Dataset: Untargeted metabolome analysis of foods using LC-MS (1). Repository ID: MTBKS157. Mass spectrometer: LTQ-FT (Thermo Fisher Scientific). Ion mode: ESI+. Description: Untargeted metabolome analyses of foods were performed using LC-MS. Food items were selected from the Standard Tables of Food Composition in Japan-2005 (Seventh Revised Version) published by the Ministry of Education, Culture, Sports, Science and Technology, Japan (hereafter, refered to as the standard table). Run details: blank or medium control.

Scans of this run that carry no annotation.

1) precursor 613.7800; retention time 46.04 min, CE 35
mz,intensity
569.6151,100
604.5211,93
597.2038,66
603.7176,64
595.1661,45
528.9477,39
411.3983,32
573.0121,32
477.1893,27
357.2742,23
464.8753,22
198.0923,17

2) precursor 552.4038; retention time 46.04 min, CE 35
mz,intensity
479.3988,100
318.8856,46
514.0928,28
528.3027,24
524.6587,23

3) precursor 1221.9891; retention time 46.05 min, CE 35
mz,intensity
1090.1145,100
990.0690,62
878.0552,40
978.0529,26
890.0500,11
991.4298,11
866.5594,10
979.0006,10
765.9955,9
778.9438,7
958.0604,6
891.2521,4
762.9301,4
667.4072,4

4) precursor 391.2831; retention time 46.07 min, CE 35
mz,intensity
149.1272,100
166.9245,56
279.1049,53
329.3185,42
280.1036,27
149.8422,25
168.0308,21
374.7052,21
261.3130,20
303.0415,10

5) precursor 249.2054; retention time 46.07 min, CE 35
mz,intensity
172.9534,100
230.9407,11
116.8786,9
174.9281,5
100.8935,5
190.8472,3
204.8413,3
213.0956,3

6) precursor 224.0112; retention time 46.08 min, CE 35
mz,intensity
182.8132,100
207.1390,42
200.8174,8
180.1504,4
178.1410,3
195.9397,3

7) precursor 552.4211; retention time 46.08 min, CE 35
mz,intensity
527.8570,100
511.0757,98
510.2027,42
535.3249,33
406.7404,29
520.5330,22
515.7974,20
438.0126,20
487.9532,19
534.6553,18
508.6937,17
513.9390,16
481.1339,8

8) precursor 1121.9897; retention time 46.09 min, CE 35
mz,intensity
990.0725,100
890.0358,50
877.9626,25
790.1110,16
990.9271,16
543.1426,12
778.2047,10
666.8587,9
891.4000,8
879.1782,8
647.3697,7
767.2434,6
838.0752,5
678.1674,5

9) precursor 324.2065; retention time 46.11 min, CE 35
mz,intensity
268.1528,100
212.1154,4

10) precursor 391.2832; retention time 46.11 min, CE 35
mz,intensity
148.9234,100
261.3063,42
166.9272,36
150.0285,34
278.9207,32
280.0884,31
374.0386,20
299.1583,17
167.8976,17
262.0940,14
375.3440,14
329.2540,12
309.7275,12
196.7885,10

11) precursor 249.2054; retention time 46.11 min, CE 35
mz,intensity
172.8826,100
114.8844,28
231.0944,14
116.9821,10
175.0813,5
203.2247,5
192.9713,3

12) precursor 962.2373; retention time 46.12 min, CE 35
mz,intensity
958.4125,100
922.1147,56
465.6863,16
311.8747,14

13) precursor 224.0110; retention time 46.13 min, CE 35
mz,intensity
182.9081,100
207.1123,28
178.1731,6
207.9810,2
134.9717,2

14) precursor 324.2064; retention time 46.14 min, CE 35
mz,intensity
268.1617,100
212.1217,2

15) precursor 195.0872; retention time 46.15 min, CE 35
mz,intensity
137.9283,100
177.0057,9
133.0221,6
88.9673,5
153.8338,4
151.0535,2

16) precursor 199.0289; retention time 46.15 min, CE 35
mz,intensity
157.9584,100
180.9610,38
111.0419,21
97.0113,16
82.9681,13
120.9432,13
139.0502,11
99.9892,10
68.9632,9
107.0533,8
108.1450,7
162.9926,7
94.9702,5
170.1252,4

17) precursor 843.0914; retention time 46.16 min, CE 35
mz,intensity
792.1990,100
754.0496,72
824.3026,38
825.1578,27
834.0905,12

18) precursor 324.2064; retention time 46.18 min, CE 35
mz,intensity
268.1642,100
212.0861,3

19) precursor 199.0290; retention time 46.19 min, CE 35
mz,intensity
157.9058,100
181.0270,29
97.0260,21
107.0203,14
110.9999,12
82.9368,11
137.0838,9
92.9341,8
121.1583,7
163.1297,6
124.8998,6
99.9108,6
70.8858,6
95.0317,6

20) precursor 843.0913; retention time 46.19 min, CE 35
mz,intensity
834.6233,100
782.9544,55
668.1015,41
825.2662,28
811.1986,25
380.8529,24
807.5710,22
800.0844,17
817.5157,14

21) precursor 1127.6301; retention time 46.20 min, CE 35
mz,intensity
934.3923,100
1038.1445,84
996.5243,41
793.8452,33

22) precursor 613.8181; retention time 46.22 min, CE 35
mz,intensity
606.5963,100
585.8139,89
353.4088,58
550.9186,45
357.0855,45
515.2685,36
591.7231,35
596.1856,34
545.0984,33
539.1248,24
373.0521,15
518.2158,15
517.1144,14
568.0919,12

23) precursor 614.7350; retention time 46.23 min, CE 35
mz,intensity
523.8408,100
582.7916,69
517.2568,48
428.5042,47
244.9742,37
568.2598,36
596.5504,36
561.0424,36
570.2447,34
606.3773,30
525.1555,25
595.0449,18
356.0590,17
597.2322,16

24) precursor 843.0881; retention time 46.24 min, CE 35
mz,intensity
788.1000,100
820.5274,69
759.0358,59
807.3002,54
822.1398,37
804.4368,35
824.9020,32
762.7637,16

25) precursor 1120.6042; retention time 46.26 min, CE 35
mz,intensity
990.2927,100
890.0273,41
877.7679,31
512.1660,11
404.7271,5

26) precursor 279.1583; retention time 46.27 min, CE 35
mz,intensity
204.7637,100
261.1381,38
148.9547,24
166.9336,7
237.9442,4
134.8779,3
262.0355,3
223.1108,2
243.1137,2

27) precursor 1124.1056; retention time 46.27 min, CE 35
mz,intensity
1105.5173,100
1089.6206,78
971.9254,56
992.5131,37
892.2587,20

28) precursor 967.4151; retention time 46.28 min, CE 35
mz,intensity
948.6085,100
764.5970,32
509.8342,21

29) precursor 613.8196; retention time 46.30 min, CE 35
mz,intensity
594.5600,100
595.2231,93
527.3384,92
596.9756,76
599.6745,50
542.7967,49
554.4227,47
470.9653,40
605.5429,30
581.2929,25
568.1207,18
578.1368,17

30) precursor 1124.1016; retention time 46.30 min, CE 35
mz,intensity
872.2725,100
1103.3953,57
991.6871,52
781.2142,19
668.2398,11
415.3723,7

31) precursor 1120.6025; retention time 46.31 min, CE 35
mz,intensity
1097.7659,100
1093.8291,47
1058.8160,43
662.0547,37
735.6390,34
667.1595,27
990.1780,19
789.5690,18

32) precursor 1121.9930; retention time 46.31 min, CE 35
mz,intensity
990.1174,100
890.1029,39
991.2285,31
778.0846,27
877.9692,23
758.0127,12
766.1842,11
869.8656,8
666.1878,7
1009.3187,6
1098.8734,6
667.0979,4
343.1278,4
789.7711,4

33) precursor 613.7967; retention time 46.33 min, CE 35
mz,intensity
575.1077,100
213.8999,89
568.3264,73
596.0308,26

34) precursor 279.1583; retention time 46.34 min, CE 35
mz,intensity
204.7672,100
149.0602,19
261.2201,11
166.8191,9
237.9512,9
243.1089,3
237.2307,2

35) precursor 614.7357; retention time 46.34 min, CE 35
mz,intensity
597.3790,100
370.3244,69
359.1541,56
583.0172,55
596.0467,55
578.3134,54
575.7663,48
609.4086,36
587.1738,32
387.1132,31
530.6383,30
579.1052,22
599.9440,14
572.6620,12

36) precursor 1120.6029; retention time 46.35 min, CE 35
mz,intensity
990.0759,100
1077.6938,49
878.3163,40
950.3273,34
1036.8521,25
1014.0876,19
1098.4690,18
778.1384,18

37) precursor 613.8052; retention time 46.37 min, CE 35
mz,intensity
569.2081,100
604.4896,77
567.9743,28
433.7173,26

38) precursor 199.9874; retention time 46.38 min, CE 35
mz,intensity
158.9283,100
83.9123,2
143.0246,2
106.9806,2

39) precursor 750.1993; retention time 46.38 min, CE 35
mz,intensity
729.5179,100
632.2756,28

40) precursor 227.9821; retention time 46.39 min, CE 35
mz,intensity
186.9295,100
210.1439,17
144.0789,4
211.1959,4
130.1008,2
192.1473,2

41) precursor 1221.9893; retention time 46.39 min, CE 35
mz,intensity
1090.1143,100
990.1689,69
878.1954,24
979.2388,17
978.0638,12
1091.0239,12
666.1532,9
890.1768,8
991.2250,7
877.4500,6
866.3717,6
879.1844,6
880.0768,5
858.1062,5

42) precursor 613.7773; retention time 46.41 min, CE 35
mz,intensity
577.5067,100
595.8877,94
266.8944,89
387.1117,72
485.4255,64
583.2414,47
594.8463,22
605.3874,18

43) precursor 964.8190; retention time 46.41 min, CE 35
mz,intensity
896.4896,100
932.2531,54
938.3000,34
323.5511,16

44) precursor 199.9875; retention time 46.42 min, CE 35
mz,intensity
158.8532,100
182.0392,5

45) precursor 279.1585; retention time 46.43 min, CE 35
mz,intensity
204.9105,100
148.9779,16
261.3029,13
204.2464,10
222.9153,4
237.9630,3
232.7442,3
251.1097,2

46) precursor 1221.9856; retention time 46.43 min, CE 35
mz,intensity
1090.1116,100
878.2340,89
990.1233,72
978.1232,71
1090.9473,40
890.2001,31
778.3358,29
969.8676,23
958.0594,16
990.7980,15
880.5432,14
1070.0557,13
1203.4474,13
767.3430,12

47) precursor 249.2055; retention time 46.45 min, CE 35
mz,intensity
172.9970,100
116.8896,10
231.0021,7
174.8941,7
176.0531,5
158.8371,3
229.8821,3
107.0735,3
191.0750,3
100.8674,2
202.8331,2

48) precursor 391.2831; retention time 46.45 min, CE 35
mz,intensity
149.0181,100
280.0686,80
374.2398,67
149.9632,54
261.0300,53
167.0468,34
278.8530,32
261.8251,20
387.8223,19
168.0333,19
297.2479,15
374.9211,15
365.4441,12
347.0816,11

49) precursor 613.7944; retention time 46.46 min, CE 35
mz,intensity
592.0698,100
358.0480,83
598.6240,79
568.0714,79
609.3495,72
553.7240,59
594.8879,46
596.3300,42
474.3532,39
577.6513,36
485.7858,33
483.1167,33
413.7194,27
583.0649,17

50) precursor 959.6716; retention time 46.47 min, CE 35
mz,intensity
888.8909,100
848.9908,40

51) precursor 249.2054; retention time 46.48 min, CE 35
mz,intensity
172.9559,100
231.0629,19
116.8522,12
174.8018,11
203.0570,3
206.8693,3
190.9757,3
132.9089,3
209.1514,2

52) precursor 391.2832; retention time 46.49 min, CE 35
mz,intensity
148.9484,100
149.9488,49
280.0272,40
166.9695,32
278.8262,22
261.8073,17
167.9598,14
150.8799,13
333.1324,10
343.2491,9
239.2206,7
245.0232,7
367.0295,7
216.8567,6

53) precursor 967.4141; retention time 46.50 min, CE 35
mz,intensity
944.4585,100
363.2991,64
878.1539,42
949.5240,36
860.9924,26
711.9146,16
931.3066,11

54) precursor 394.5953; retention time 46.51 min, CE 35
mz,intensity
377.3362,100
376.2173,73
339.1569,68
242.8759,61
345.1002,58
352.9196,56
349.1185,48
378.3787,41
303.1726,34
352.1936,33
358.4439,33
359.4072,31
190.8736,28
149.9942,19

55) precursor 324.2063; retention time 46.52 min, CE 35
mz,intensity
268.1548,100
212.1021,4

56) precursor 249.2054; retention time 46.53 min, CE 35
mz,intensity
172.9576,100
114.9093,27
174.8827,16
231.2317,14
116.9420,11
193.0842,2

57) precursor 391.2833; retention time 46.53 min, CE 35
mz,intensity
280.0257,100
279.0298,91
148.9776,89
149.9395,48
166.8516,43
167.9617,40
375.1956,31
374.0521,28
222.9267,12
357.1111,11
310.7350,11
329.3276,8
199.1740,5
262.0465,5

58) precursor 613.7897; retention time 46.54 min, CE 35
mz,intensity
603.8470,100
595.3958,46
551.2272,35
358.2571,21
529.0748,19
605.4988,18
569.4922,16

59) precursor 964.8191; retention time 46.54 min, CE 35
mz,intensity
494.9805,100
883.6320,83
877.8869,29

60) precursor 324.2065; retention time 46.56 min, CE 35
mz,intensity
268.1804,100
212.1872,2
